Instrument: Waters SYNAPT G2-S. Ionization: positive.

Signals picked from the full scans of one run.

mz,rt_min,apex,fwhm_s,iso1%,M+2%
649.5139,13.48,2.6e3,21,-,-
785.6466,13.48,2.3e3,17,-,-
814.5447,13.48,1.9e3,24,-,-
714.5047,13.48,1.7e3,12,-,-
385.3306,13.48,1.6e3,24,-,-
791.5253,13.48,1.6e3,34,-,-
577.5149,13.48,1.3e3,16,-,-
141.9585,13.57,1.5e4,29,-,-
383.1659,13.57,7.2e3,13,-,-
385.2728,13.57,5.4e3,17,31,-
108.9614,13.57,3.6e3,22,-,-
337.1817,13.57,3.3e3,13,-,-
388.9906,13.57,3.0e3,13,-,-
546.2798,13.57,3.0e3,13,-,-
623.3119,13.57,2.9e3,13,-,-
335.1660,13.57,2.8e3,13,-,-
643.2831,13.57,2.3e3,13,-,-
193.9298,13.57,1.8e3,17,-,-
430.7463,13.57,1.8e3,13,-,-
113.9638,13.63,8.1e4,34,4,-
111.9684,13.63,4.1e3,37,-,-
109.9693,13.63,2.9e3,17,-,-
241.8832,13.71,1.4e4,17,-,-
213.8883,13.71,1.0e4,17,21,26
184.8847,13.71,4.3e3,17,-,-
156.8898,13.71,3.1e3,17,-,-
243.8845,13.71,2.3e3,20,-,-
273.8552,13.71,1.7e3,13,-,-
239.8884,13.71,1.5e3,13,-,-
197.8927,13.71,1.5e3,13,-,-
197.9169,13.71,1.5e3,13,-,-
131.9299,13.77,9.5e3,17,-,-
133.9277,13.77,4.5e3,20,-,-
217.8595,13.77,2.4e3,48,-,-
131.9506,13.85,1.8e3,53,-,-
172.9771,13.90,2.1e3,48,-,-
258.8859,13.90,2.1e3,48,-,-
135.9921,13.90,2.0e3,53,-,-
137.9876,13.96,2.9e4,53,8,-
262.8571,13.96,3.9e3,40,-,-
275.8882,13.96,2.3e3,56,-,-
303.8830,14.04,1.6e3,36,-,-
172.8620,14.04,1.4e3,53,-,-
234.8624,14.10,2.2e3,45,-,-
188.9376,14.10,1.4e3,61,-,-
222.9603,14.18,1.3e3,28,-,-
